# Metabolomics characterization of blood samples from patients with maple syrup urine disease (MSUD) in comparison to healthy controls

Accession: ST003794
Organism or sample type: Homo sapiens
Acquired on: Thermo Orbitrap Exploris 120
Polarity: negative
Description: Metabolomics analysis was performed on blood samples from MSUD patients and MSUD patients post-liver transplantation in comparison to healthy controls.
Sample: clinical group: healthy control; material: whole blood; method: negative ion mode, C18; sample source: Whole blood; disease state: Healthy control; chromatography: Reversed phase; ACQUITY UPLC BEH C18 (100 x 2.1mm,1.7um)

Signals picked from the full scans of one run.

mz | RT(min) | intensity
864.449 | 2.98 | 4.7e4
90.171 | 2.99 | 2.9e5
762.529 | 2.99 | 1.2e5
859.530 | 2.99 | 7.3e4
200.859 | 2.99 | 5.6e4
838.433 | 2.99 | 5.1e4
185.082 | 2.99 | 4.4e4
477.344 | 2.99 | 4.3e4
756.587 | 2.99 | 6.3e4
708.615 | 2.99 | 5.3e4
893.682 | 2.99 | 4.6e4
821.514 | 3.00 | 6.6e4
850.634 | 3.00 | 4.8e4
746.561 | 3.00 | 5.7e4
203.946 | 3.00 | 5.3e4
119.024 | 3.00 | 4.5e4
134.895 | 3.00 | 6.6e5
92.950 | 3.00 | 1.4e5
515.389 | 3.01 | 9.9e4
822.614 | 3.01 | 8.0e4
132.900 | 3.01 | 6.6e4
417.211 | 3.01 | 6.6e4
327.180 | 3.01 | 1.0e5
910.454 | 3.01 | 8.8e4
726.609 | 3.01 | 5.3e4
218.958 | 3.01 | 4.8e4
598.517 | 3.02 | 1.2e5
856.607 | 3.02 | 1.1e5
877.599 | 3.02 | 1.1e5
508.350 | 3.02 | 9.2e4
620.453 | 3.02 | 7.1e4
516.393 | 3.02 | 6.1e4
201.957 | 3.02 | 5.4e4
408.279 | 3.02 | 4.5e4
854.498 | 3.02 | 6.5e5
90.171 | 3.02 | 5.1e5
871.627 | 3.02 | 3.4e5
136.892 | 3.02 | 2.7e5
745.559 | 3.02 | 1.8e5
173.118 | 3.02 | 8.6e4
